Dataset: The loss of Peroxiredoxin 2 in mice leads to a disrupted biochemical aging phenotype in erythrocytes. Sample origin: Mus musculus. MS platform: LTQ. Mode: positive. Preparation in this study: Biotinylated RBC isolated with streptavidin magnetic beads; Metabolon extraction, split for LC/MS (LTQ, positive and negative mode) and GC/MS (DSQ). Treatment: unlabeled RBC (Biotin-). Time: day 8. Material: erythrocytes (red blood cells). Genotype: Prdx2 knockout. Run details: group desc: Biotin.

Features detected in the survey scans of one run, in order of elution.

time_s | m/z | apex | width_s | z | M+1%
81 | 291.9 | 3.0e4 | 3 | - | -
81 | 335.1 | 3.0e4 | 2 | - | -
81 | 336.5 | 2.3e4 | 6 | - | -
81 | 666.9 | 2.1e4 | 3 | - | -
81 | 375.3 | 1.2e4 | 3 | - | -
81 | 431.2 | 1.2e4 | 4 | - | -
82 | 314.3 | 2.9e4 | 2 | - | -
82 | 370.5 | 1.8e4 | 2 | - | -
82 | 326.3 | 1.7e4 | 2 | - | -
82 | 399.2 | 1.5e4 | 2 | - | -
82 | 359.3 | 8.4e4 | 1 | 1 | 24
82 | 288.1 | 1.8e4 | 2 | - | -
83 | 247.1 | 1.7e4 | 2 | - | -
83 | 526.9 | 1.4e4 | 8 | - | -
83 | 344.1 | 1.3e4 | 2 | 1 | 31
83 | 262.1 | 4.6e4 | 2 | 1 | 27
83 | 129.1 | 2.9e4 | 8 | - | -
83 | 103.2 | 2.6e4 | 9 | - | -
83 | 775.1 | 2.2e4 | 2 | - | -
83 | 233.2 | 2.2e4 | 2 | - | -
83 | 146.1 | 1.6e4 | 8 | - | -
83 | 122.2 | 1.6e4 | 6 | - | -
83 | 206.1 | 1.3e4 | 8 | - | -
84 | 164.0 | 5.5e4 | 3 | - | -
84 | 388.9 | 3.0e4 | 2 | - | -
84 | 328.1 | 2.3e4 | 5 | - | -
84 | 238.1 | 7.8e4 | 2 | 1 | 15
84 | 119.1 | 3.7e4 | 8 | - | -
84 | 572.2 | 2.2e4 | 2 | - | -
84 | 411.2 | 1.7e4 | 8 | - | -
84 | 226.2 | 1.7e4 | 4 | - | -
84 | 329.2 | 1.3e4 | 11 | - | -
85 | 198.1 | 3.4e4 | 9 | - | -
85 | 163.1 | 2.5e4 | 22 | - | -
85 | 366.2 | 3.4e4 | 2 | - | -
85 | 232.1 | 1.5e4 | 6 | - | -
85 | 216.3 | 1.4e4 | 8 | - | -
85 | 227.1 | 1.1e4 | 8 | - | -
86 | 394.4 | 5.2e4 | 4 | - | -
86 | 166.1 | 4.2e4 | 9 | - | -
86 | 126.1 | 2.9e4 | 2 | - | -
86 | 329.9 | 1.8e4 | 5 | - | -
87 | 268.1 | 4.0e4 | 2 | - | -
87 | 205.1 | 3.2e4 | 8 | - | -
87 | 162.1 | 1.5e4 | 8 | - | -
87 | 161.1 | 1.3e4 | 8 | - | -
87 | 150.1 | 3.1e4 | 9 | - | -
87 | 116.1 | 1.7e4 | 9 | - | -
87 | 192.1 | 1.5e4 | 8 | - | -
87 | 260.0 | 1.3e4 | 5 | - | -
88 | 177.1 | 9.2e4 | 1 | - | -
88 | 365.1 | 1.3e4 | 3 | - | -
89 | 121.1 | 5.0e4 | 8 | - | -
89 | 336.3 | 2.3e4 | 2 | - | -
89 | 279.0 | 3.0e4 | 9 | - | -
90 | 283.1 | 1.7e4 | 2 | - | -
90 | 261.1 | 1.6e4 | 2 | - | -
90 | 366.3 | 1.3e4 | 2 | - | -
90 | 157.1 | 5.4e4 | 3 | - | -
90 | 524.7 | 1.8e4 | 3 | - | -
90 | 315.0 | 1.7e4 | 3 | - | -
90 | 535.2 | 1.7e4 | 2 | - | -
90 | 248.2 | 1.4e4 | 3 | - | -
90 | 253.0 | 1.4e4 | 5 | - | -
90 | 291.0 | 1.2e4 | 2 | - | -
90 | 284.9 | 3.4e4 | 2 | - | -
90 | 328.2 | 2.4e4 | 2 | - | -
90 | 356.8 | 2.3e4 | 2 | - | -
90 | 423.0 | 2.2e4 | 4 | - | -
90 | 294.0 | 1.9e4 | 2 | - | -
90 | 402.6 | 1.8e4 | 3 | - | -
90 | 297.0 | 1.7e4 | 3 | - | -
90 | 588.8 | 1.5e4 | 3 | - | -
90 | 536.9 | 1.3e4 | 2 | - | -
90 | 427.3 | 1.3e4 | 3 | - | -
90 | 301.0 | 1.3e4 | 2 | - | -
90 | 243.1 | 1.2e4 | 4 | - | -
90 | 589.6 | 1.2e4 | 2 | - | -
90 | 536.1 | 1.2e4 | 3 | - | -
91 | 265.8 | 5.5e4 | 1 | - | -
91 | 280.0 | 1.8e4 | 2 | - | -
91 | 446.8 | 1.6e4 | 3 | - | -
91 | 525.0 | 1.2e4 | 4 | - | -
91 | 413.9 | 1.2e4 | 2 | - | -
91 | 267.3 | 2.0e4 | 3 | - | -
91 | 303.0 | 1.3e4 | 3 | - | -
92 | 528.5 | 2.7e4 | 4 | - | -
92 | 256.1 | 1.2e4 | 21 | - | -
93 | 127.2 | 4.1e4 | 6 | - | -
93 | 375.2 | 1.7e4 | 2 | - | -
93 | 261.1 | 1.6e4 | 2 | - | -
94 | 153.1 | 5.0e4 | 20 | - | -
94 | 394.4 | 4.9e4 | 3 | - | -
94 | 189.1 | 3.0e4 | 2 | - | -
94 | 466.1 | 2.0e4 | 4 | 1 | 31
96 | 329.9 | 2.1e4 | 8 | - | -
96 | 204.1 | 2.9e4 | 19 | - | -
96 | 202.0 | 2.6e4 | 29 | - | -
97 | 190.1 | 1.7e4 | 19 | - | -
97 | 226.1 | 1.5e4 | 2 | - | -
98 | 323.2 | 6.8e4 | 2 | - | -
98 | 645.1 | 2.4e4 | 2 | 1 | 19
99 | 336.9 | 4.3e4 | 2 | 1 | 18
99 | 336.3 | 1.4e4 | 4 | - | -
99 | 187.1 | 6.6e4 | 2 | - | -
99 | 302.2 | 1.6e4 | 2 | - | -
100 | 352.1 | 2.3e4 | 2 | 1 | 23
100 | 476.2 | 1.5e4 | 2 | - | -
100 | 100.1 | 8.0e4 | 2 | - | -
101 | 164.0 | 3.6e4 | 20 | - | -
101 | 538.1 | 1.6e4 | 2 | - | -
102 | 134.2 | 4.3e4 | 12 | - | -
102 | 351.1 | 2.5e4 | 7 | - | -
103 | 243.3 | 2.1e4 | 2 | - | -
103 | 410.2 | 1.4e4 | 4 | - | -
103 | 240.1 | 2.8e4 | 2 | - | -
105 | 391.0 | 1.9e4 | 42 | - | -
105 | 367.1 | 1.2e4 | 4 | - | -
105 | 267.1 | 1.7e4 | 2 | - | -
106 | 410.8 | 1.4e4 | 6 | - | -
106 | 249.0 | 1.6e4 | 3 | - | -
106 | 394.4 | 5.5e4 | 6 | - | -
107 | 232.1 | 5.5e4 | 2 | - | -
107 | 225.1 | 1.8e4 | 3 | - | -
107 | 120.2 | 1.1e4 | 18 | - | -
109 | 121.1 | 5.9e4 | 19 | - | -
109 | 122.1 | 2.0e4 | 3 | - | -
109 | 411.6 | 2.3e4 | 10 | - | -
109 | 329.9 | 1.7e4 | 6 | - | -
110 | 185.1 | 6.5e4 | 2 | - | -
110 | 194.2 | 2.6e4 | 29 | - | -
110 | 200.1 | 2.2e4 | 20 | - | -
110 | 186.0 | 6.0e4 | 20 | - | -
111 | 302.2 | 5.6e4 | 1 | 1 | 21
111 | 354.2 | 1.4e4 | 8 | - | -
111 | 569.0 | 4.8e4 | 2 | 1 | 47
111 | 279.9 | 3.8e4 | 2 | - | -
111 | 272.1 | 1.4e4 | 4 | - | -
111 | 369.3 | 1.3e4 | 4 | - | -
111 | 305.0 | 1.2e4 | 3 | - | -
111 | 339.8 | 1.2e4 | 2 | - | -
111 | 287.1 | 1.2e4 | 5 | - | -
111 | 341.9 | 1.2e4 | 3 | - | -
111 | 234.0 | 7.4e4 | 21 | 1 | 20
111 | 243.3 | 4.2e4 | 2 | - | -
111 | 390.0 | 1.8e4 | 2 | - | -
111 | 343.9 | 1.8e4 | 2 | - | -
111 | 380.2 | 1.6e4 | 2 | - | -
112 | 336.1 | 2.3e4 | 2 | - | -
112 | 331.0 | 1.3e4 | 3 | - | -
113 | 296.1 | 1.1e4 | 2 | - | -
113 | 432.2 | 1.1e4 | 2 | 1 | 47
113 | 178.1 | 2.6e4 | 42 | - | -
114 | 224.0 | 2.3e4 | 21 | - | -
114 | 419.2 | 2.2e4 | 4 | 1 | 30
114 | 392.0 | 1.2e4 | 3 | - | -
115 | 469.1 | 1.7e4 | 2 | 1 | 15
115 | 411.1 | 2.5e4 | 26 | - | -
116 | 475.1 | 1.3e4 | 2 | - | -
116 | 313.0 | 1.3e4 | 21 | - | -
116 | 134.2 | 2.3e4 | 37 | - | -
116 | 329.2 | 1.2e4 | 2 | - | -
117 | 436.1 | 7.3e4 | 3 | 1 | 19
119 | 240.1 | 1.9e4 | 2 | - | -
119 | 245.1 | 1.8e4 | 3 | - | -
119 | 217.1 | 6.5e4 | 11 | - | -
119 | 209.1 | 4.2e4 | 2 | - | -
120 | 394.4 | 5.5e4 | 4 | - | -
120 | 184.1 | 2.8e4 | 20 | - | -
120 | 412.0 | 1.8e4 | 9 | 1 | 32
120 | 244.1 | 1.1e4 | 33 | - | -
120 | 120.2 | 1.1e4 | 23 | - | -
121 | 115.1 | 3.1e4 | 3 | - | -
122 | 276.2 | 2.9e4 | 2 | - | -
122 | 316.2 | 2.7e4 | 2 | 1 | 34
122 | 189.0 | 1.7e4 | 21 | - | -
122 | 256.1 | 2.2e4 | 4 | - | -
122 | 193.1 | 1.4e4 | 21 | - | -
123 | 242.1 | 4.2e4 | 2 | - | -
123 | 409.2 | 1.8e4 | 4 | - | -
123 | 460.9 | 1.6e4 | 1 | 1 | 18
123 | 445.1 | 3.8e4 | 2 | 1 | 21
124 | 411.6 | 2.0e4 | 5 | - | -
124 | 410.6 | 1.7e4 | 10 | - | -
125 | 225.1 | 3.4e4 | 2 | - | -
125 | 293.0 | 2.1e4 | 3 | - | -
125 | 121.1 | 6.1e4 | 20 | - | -
127 | 229.0 | 5.4e4 | 2 | - | -
127 | 255.1 | 2.1e4 | 2 | - | -
127 | 230.0 | 1.7e4 | 3 | - | -
127 | 228.1 | 1.7e4 | 5 | - | -
127 | 392.1 | 1.5e4 | 2 | - | -
127 | 279.0 | 2.7e4 | 17 | - | -
128 | 198.0 | 3.4e4 | 41 | - | -
128 | 411.2 | 3.4e4 | 2 | 1 | 38
128 | 128.2 | 1.3e4 | 46 | - | -
128 | 409.7 | 1.1e4 | 5 | - | -
130 | 411.9 | 1.8e4 | 4 | - | -
130 | 417.3 | 1.4e4 | 4 | - | -
130 | 146.1 | 7.5e4 | 2 | - | -
132 | 394.5 | 4.3e4 | 2 | - | -
132 | 300.2 | 3.3e4 | 2 | - | -
133 | 411.5 | 2.5e4 | 2 | - | -
133 | 604.1 | 3.8e4 | 3 | 1 | 51
133 | 232.1 | 3.6e4 | 3 | - | -
133 | 340.3 | 1.6e4 | 3 | - | -
133 | 318.2 | 1.6e4 | 2 | 1 | 32
133 | 312.3 | 1.2e4 | 4 | - | -
133 | 603.8 | 5.2e4 | 2 | 1 | 37
133 | 269.5 | 5.1e4 | 2 | - | -
133 | 344.0 | 3.1e4 | 2 | 1 | 16
133 | 323.0 | 1.6e4 | 2 | - | -
133 | 310.1 | 1.5e4 | 2 | - | -
133 | 309.0 | 1.4e4 | 2 | - | -
133 | 517.8 | 1.2e4 | 3 | - | -
133 | 415.1 | 1.1e4 | 3 | - | -
134 | 208.2 | 7.0e4 | 2 | - | -
134 | 354.2 | 2.0e4 | 3 | - | -
134 | 340.8 | 1.6e4 | 2 | - | -
134 | 602.9 | 1.2e4 | 2 | - | -
135 | 304.1 | 2.0e4 | 2 | - | -
135 | 117.1 | 1.9e4 | 8 | - | -
136 | 256.1 | 7.2e4 | 3 | 1 | 19
136 | 261.1 | 1.8e4 | 4 | - | -
136 | 275.1 | 4.4e4 | 2 | - | -
136 | 253.1 | 1.7e4 | 3 | - | -
136 | 276.1 | 1.4e4 | 2 | - | -
137 | 284.1 | 3.5e4 | 2 | - | -
137 | 289.1 | 1.4e4 | 2 | - | -
137 | 164.0 | 5.3e4 | 22 | - | -
137 | 159.1 | 2.4e4 | 46 | - | -
137 | 239.2 | 2.4e4 | 10 | - | -
138 | 245.1 | 2.9e4 | 5 | - | -
138 | 244.1 | 2.2e4 | 3 | - | -
138 | 403.5 | 1.6e4 | 2 | - | -
139 | 163.1 | 3.5e4 | 23 | - | -
139 | 148.2 | 3.4e4 | 21 | - | -
139 | 236.1 | 1.3e4 | 21 | - | -
139 | 410.0 | 1.1e4 | 3 | - | -
139 | 121.1 | 5.5e4 | 21 | - | -
139 | 329.2 | 1.5e4 | 6 | - | -
140 | 300.2 | 5.7e4 | 3 | - | -
140 | 445.1 | 4.2e4 | 3 | 1 | 33
140 | 301.0 | 2.5e4 | 2 | - | -
140 | 246.1 | 3.6e4 | 2 | - | -
140 | 122.2 | 1.5e4 | 22 | - | -
141 | 234.0 | 6.5e4 | 20 | - | -
142 | 394.4 | 4.7e4 | 10 | - | -
142 | 225.1 | 1.6e4 | 22 | - | -
143 | 445.1 | 4.0e4 | 3 | - | -
143 | 224.0 | 3.0e4 | 19 | - | -
143 | 165.0 | 2.7e4 | 23 | - | -
144 | 259.9 | 1.6e4 | 18 | - | -
145 | 172.2 | 3.0e4 | 24 | - | -
146 | 386.0 | 2.6e4 | 3 | 1 | 30
146 | 385.6 | 2.3e4 | 4 | 1 | 34
146 | 105.1 | 2.0e4 | 21 | - | -
147 | 445.1 | 3.4e4 | 2 | 1 | 30
147 | 468.0 | 4.7e4 | 2 | 1 | 27
148 | 144.1 | 1.3e4 | 24 | - | -
149 | 329.8 | 2.3e4 | 19 | - | -
149 | 416.3 | 1.8e4 | 3 | - | -
149 | 261.1 | 1.9e4 | 3 | - | -
149 | 189.0 | 1.8e4 | 23 | - | -
149 | 305.2 | 1.3e4 | 2 | - | -
149 | 226.1 | 1.2e4 | 11 | - | -
149 | 507.7 | 1.2e4 | 2 | 1 | 52
150 | 300.1 | 6.5e4 | 2 | 1 | 31
150 | 218.1 | 2.2e4 | 23 | - | -
150 | 412.0 | 1.2e4 | 3 | - | -
150 | 201.0 | 7.1e4 | 2 | - | -
150 | 206.1 | 5.8e4 | 2 | - | -
150 | 299.3 | 1.7e4 | 3 | - | -
150 | 329.2 | 1.5e4 | 9 | - | -
150 | 295.2 | 1.2e4 | 2 | - | -
150 | 409.5 | 1.1e4 | 7 | - | -
150 | 319.2 | 3.7e4 | 3 | 1 | 20
150 | 417.3 | 1.8e4 | 20 | - | -
150 | 297.1 | 1.6e4 | 2 | - | -
151 | 328.1 | 3.4e4 | 2 | - | -
151 | 411.1 | 2.9e4 | 3 | - | -
151 | 441.8 | 1.3e4 | 3 | - | -
153 | 175.0 | 2.8e4 | 23 | - | -
154 | 409.0 | 1.3e4 | 8 | - | -
154 | 161.0 | 2.2e4 | 22 | - | -
154 | 227.1 | 4.4e4 | 2 | - | -
154 | 284.1 | 3.5e4 | 2 | - | -
154 | 219.1 | 3.3e4 | 2 | - | -
154 | 228.1 | 3.0e4 | 3 | - | -
154 | 258.0 | 2.2e4 | 2 | - | -
154 | 220.0 | 2.1e4 | 22 | - | -
154 | 215.0 | 2.0e4 | 4 | - | -
154 | 251.1 | 1.9e4 | 22 | - | -
154 | 233.2 | 1.8e4 | 22 | - | -
154 | 222.1 | 1.4e4 | 8 | - | -
154 | 257.0 | 1.3e4 | 2 | - | -
154 | 274.9 | 1.1e4 | 2 | - | -
155 | 214.0 | 4.3e4 | 2 | - | -
155 | 179.1 | 3.7e4 | 2 | - | -
155 | 178.1 | 2.3e4 | 22 | - | -
155 | 230.1 | 2.2e4 | 4 | - | -
156 | 357.7 | 2.4e4 | 3 | - | -
156 | 229.0 | 2.2e4 | 3 | - | -
156 | 312.7 | 1.7e4 | 2 | - | -
156 | 358.1 | 9.2e4 | 2 | - | -
156 | 336.0 | 8.7e4 | 3 | - | -
156 | 353.8 | 5.9e4 | 3 | - | -
156 | 299.9 | 5.8e4 | 2 | - | -
156 | 190.2 | 5.8e4 | 2 | - | -
156 | 584.9 | 3.3e4 | 2 | - | -
156 | 421.0 | 2.7e4 | 2 | - | -
156 | 585.9 | 2.3e4 | 2 | 1 | 20
156 | 298.9 | 2.0e4 | 2 | - | -
156 | 438.9 | 2.0e4 | 2 | - | -
156 | 303.0 | 1.9e4 | 2 | - | -
156 | 558.0 | 1.8e4 | 2 | - | -
156 | 281.2 | 1.6e4 | 2 | - | -
156 | 277.1 | 1.6e4 | 2 | - | -
156 | 449.3 | 1.5e4 | 2 | - | -
156 | 439.9 | 1.4e4 | 3 | - | -
156 | 271.2 | 1.4e4 | 5 | - | -
156 | 221.1 | 1.3e4 | 8 | - | -
156 | 436.4 | 1.3e4 | 3 | - | -
156 | 428.1 | 1.3e4 | 4 | - | -
156 | 364.2 | 1.3e4 | 3 | - | -
156 | 285.1 | 1.3e4 | 5 | - | -
156 | 365.1 | 1.3e4 | 2 | - | -
156 | 265.1 | 1.3e4 | 2 | - | -
156 | 354.0 | 5.3e4 | 2 | 1 | 28
156 | 351.6 | 4.9e4 | 3 | - | -
156 | 373.8 | 2.5e4 | 4 | - | -
156 | 334.9 | 2.4e4 | 2 | - | -
156 | 357.1 | 2.2e4 | 2 | - | -
156 | 558.9 | 1.4e4 | 1 | - | -
156 | 388.9 | 1.2e4 | 4 | - | -
156 | 441.0 | 1.2e4 | 2 | - | -
156 | 377.2 | 1.1e4 | 3 | - | -
157 | 223.0 | 4.6e4 | 13 | - | -
157 | 411.6 | 2.8e4 | 7 | - | -
157 | 406.0 | 2.3e4 | 3 | 1 | 42
157 | 300.9 | 2.3e4 | 4 | - | -
157 | 409.8 | 1.5e4 | 4 | - | -
157 | 415.2 | 1.2e4 | 2 | - | -
157 | 432.2 | 1.1e4 | 2 | - | -
157 | 315.9 | 4.1e4 | 3 | - | -
157 | 460.1 | 3.3e4 | 3 | 1 | 19
157 | 575.3 | 3.2e4 | 2 | - | -
157 | 216.1 | 2.4e4 | 7 | - | -
157 | 600.8 | 2.4e4 | 2 | 1 | 23
157 | 318.9 | 2.3e4 | 2 | - | -
157 | 589.9 | 2.2e4 | 1 | - | -
157 | 573.3 | 2.2e4 | 2 | - | -
157 | 431.1 | 2.0e4 | 2 | - | -
157 | 413.0 | 1.8e4 | 2 | 1 | 31
157 | 608.0 | 1.8e4 | 3 | - | -
157 | 381.3 | 1.8e4 | 2 | - | -
157 | 287.0 | 1.5e4 | 3 | - | -
157 | 434.0 | 1.4e4 | 2 | - | -
157 | 611.0 | 1.2e4 | 2 | 1 | 54
157 | 425.3 | 1.2e4 | 2 | - | -
157 | 628.3 | 1.2e4 | 3 | - | -
158 | 640.3 | 8.3e4 | 2 | - | -
158 | 390.1 | 7.2e4 | 3 | - | -
158 | 383.8 | 6.1e4 | 2 | - | -
158 | 569.2 | 5.9e4 | 2 | 1 | 28
158 | 574.7 | 5.7e4 | 2 | - | -
158 | 591.0 | 5.5e4 | 2 | 1 | 37
158 | 244.1 | 4.9e4 | 2 | - | -
158 | 573.9 | 4.7e4 | 4 | - | -
158 | 622.8 | 4.2e4 | 2 | - | -
158 | 641.7 | 4.1e4 | 3 | - | -
158 | 609.0 | 3.7e4 | 1 | 1 | 43
158 | 382.5 | 3.0e4 | 2 | - | -
158 | 422.1 | 2.3e4 | 3 | - | -
158 | 614.8 | 2.3e4 | 2 | - | -
158 | 423.1 | 2.2e4 | 2 | - | -
158 | 433.2 | 1.9e4 | 2 | - | -
158 | 399.7 | 1.3e4 | 2 | - | -
158 | 617.8 | 1.2e4 | 1 | - | -
158 | 407.9 | 1.2e4 | 3 | - | -
158 | 245.0 | 5.9e4 | 3 | 1 | 25
158 | 456.3 | 5.2e4 | 3 | - | -
158 | 452.8 | 2.5e4 | 3 | - | -
158 | 332.8 | 1.3e4 | 2 | - | -
158 | 301.9 | 3.5e4 | 3 | - | -
158 | 183.1 | 3.0e4 | 7 | - | -
158 | 453.8 | 2.0e4 | 3 | - | -
158 | 158.2 | 2.0e4 | 8 | - | -
158 | 479.1 | 1.9e4 | 2 | - | -
158 | 318.2 | 1.5e4 | 3 | - | -
158 | 317.1 | 1.4e4 | 3 | - | -
158 | 250.1 | 1.2e4 | 2 | - | -
159 | 214.1 | 1.5e4 | 8 | - | -
160 | 268.1 | 4.4e4 | 3 | 1 | 28
160 | 194.1 | 2.9e4 | 5 | - | -
160 | 176.1 | 1.6e4 | 5 | - | -
160 | 273.1 | 1.3e4 | 3 | - | -
161 | 199.0 | 6.1e4 | 6 | - | -
161 | 411.2 | 2.6e4 | 2 | - | -
161 | 141.2 | 1.3e4 | 6 | - | -
